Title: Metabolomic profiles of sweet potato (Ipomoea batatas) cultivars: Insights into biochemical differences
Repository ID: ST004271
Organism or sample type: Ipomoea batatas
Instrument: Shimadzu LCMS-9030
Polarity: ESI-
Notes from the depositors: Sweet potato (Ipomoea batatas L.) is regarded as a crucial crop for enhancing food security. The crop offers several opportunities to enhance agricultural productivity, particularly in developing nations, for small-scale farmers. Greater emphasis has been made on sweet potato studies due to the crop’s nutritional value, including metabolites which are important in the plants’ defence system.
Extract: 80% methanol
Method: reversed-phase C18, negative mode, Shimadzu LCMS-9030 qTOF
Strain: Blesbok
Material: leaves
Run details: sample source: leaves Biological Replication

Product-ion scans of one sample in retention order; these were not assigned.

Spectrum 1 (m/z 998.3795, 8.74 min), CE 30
| m/z | rel. int. |
|---|---|
| 273.6060 | 999 |

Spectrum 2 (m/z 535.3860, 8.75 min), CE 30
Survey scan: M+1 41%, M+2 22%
| m/z | rel. int. |
|---|---|
| 489.3764 | 999 |
| 341.0732 | 572 |

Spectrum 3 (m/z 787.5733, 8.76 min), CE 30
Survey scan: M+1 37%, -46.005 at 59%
| m/z | rel. int. |
|---|---|
| 741.5765 | 999 |
| 561.5070 | 278 |
| 119.0338 | 114 |

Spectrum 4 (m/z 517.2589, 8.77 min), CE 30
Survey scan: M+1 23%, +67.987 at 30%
| m/z | rel. int. |
|---|---|
| 281.2485 | 999 |

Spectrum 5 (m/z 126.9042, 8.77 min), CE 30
| m/z | rel. int. |
|---|---|
| 126.9051 | 999 |

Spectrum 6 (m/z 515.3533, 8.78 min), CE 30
| m/z | rel. int. |
|---|---|
| 515.3526 | 999 |
| 347.2582 | 157 |
| 353.2483 | 91 |
| 173.0459 | 90 |
| 508.9911 | 36 |

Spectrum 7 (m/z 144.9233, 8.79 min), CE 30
| m/z | rel. int. |
|---|---|
| 100.9330 | 999 |

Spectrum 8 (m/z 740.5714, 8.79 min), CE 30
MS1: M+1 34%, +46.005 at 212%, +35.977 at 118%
| m/z | rel. int. |
|---|---|
| 740.5686 | 999 |

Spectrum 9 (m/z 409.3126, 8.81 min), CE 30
| m/z | rel. int. |
|---|---|
| 409.3106 | 999 |

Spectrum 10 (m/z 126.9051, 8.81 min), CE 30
| m/z | rel. int. |
|---|---|
| 126.9043 | 999 |

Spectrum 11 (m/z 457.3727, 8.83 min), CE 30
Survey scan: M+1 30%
| m/z | rel. int. |
|---|---|
| 385.3152 | 999 |
| 457.3709 | 358 |
| 313.2561 | 297 |
| 367.3039 | 85 |

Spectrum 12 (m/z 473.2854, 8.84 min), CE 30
| m/z | rel. int. |
|---|---|
| 473.2829 | 999 |
| 201.6870 | 34 |
